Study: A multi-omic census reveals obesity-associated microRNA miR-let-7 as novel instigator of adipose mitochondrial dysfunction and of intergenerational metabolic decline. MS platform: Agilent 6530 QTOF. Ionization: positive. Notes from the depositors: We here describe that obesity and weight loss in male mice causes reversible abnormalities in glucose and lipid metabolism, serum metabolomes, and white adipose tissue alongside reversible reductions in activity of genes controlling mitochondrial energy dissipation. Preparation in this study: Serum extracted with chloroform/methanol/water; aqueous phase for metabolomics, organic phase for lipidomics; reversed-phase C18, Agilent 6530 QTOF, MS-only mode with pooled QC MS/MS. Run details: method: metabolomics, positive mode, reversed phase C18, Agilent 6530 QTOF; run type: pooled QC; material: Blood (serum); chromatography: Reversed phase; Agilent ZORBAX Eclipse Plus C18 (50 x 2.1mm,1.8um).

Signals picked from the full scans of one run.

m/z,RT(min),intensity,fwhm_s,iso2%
760.219,9.34,5.1e2,2,-
385.181,9.35,1.4e3,8,-
243.130,9.35,1.3e3,5,-
174.938,9.35,8.4e2,12,-
895.488,9.35,8.2e2,9,-
270.311,9.35,7.4e2,7,-
132.101,9.35,6.9e2,4,-
598.832,9.35,6.0e2,9,-
452.519,9.35,5.1e2,3,-
702.465,9.35,5.1e2,3,-
446.887,9.35,1.4e3,26,-
514.876,9.35,1.4e3,17,-
310.911,9.35,1.1e3,3,-
383.201,9.35,1.0e3,11,-
786.826,9.35,8.9e2,7,-
343.378,9.35,8.5e2,3,-
354.326,9.35,7.3e2,1,-
964.770,9.35,7.2e2,9,-
435.196,9.35,6.4e2,5,-
703.472,9.35,6.3e2,5,-
701.418,9.35,6.0e2,3,-
811.573,9.35,5.9e2,8,-
684.208,9.35,5.6e2,2,-
438.376,9.35,5.5e2,5,-
938.769,9.35,5.2e2,5,-
565.323,9.36,1.2e3,6,-
718.835,9.36,1.1e3,12,-
1000.704,9.36,1.1e3,49,-
118.121,9.36,9.5e2,8,-
679.481,9.36,8.6e2,3,-
561.370,9.36,7.6e2,3,-
515.888,9.36,7.1e2,11,-
473.132,9.36,8.6e2,2,-
694.139,9.36,8.0e2,6,-
486.192,9.36,7.5e2,14,-
131.162,9.36,7.0e2,13,-
307.182,9.36,5.8e2,4,-
986.726,9.36,5.6e2,7,-
488.873,9.36,5.2e2,4,-
686.434,9.36,4.8e2,4,-
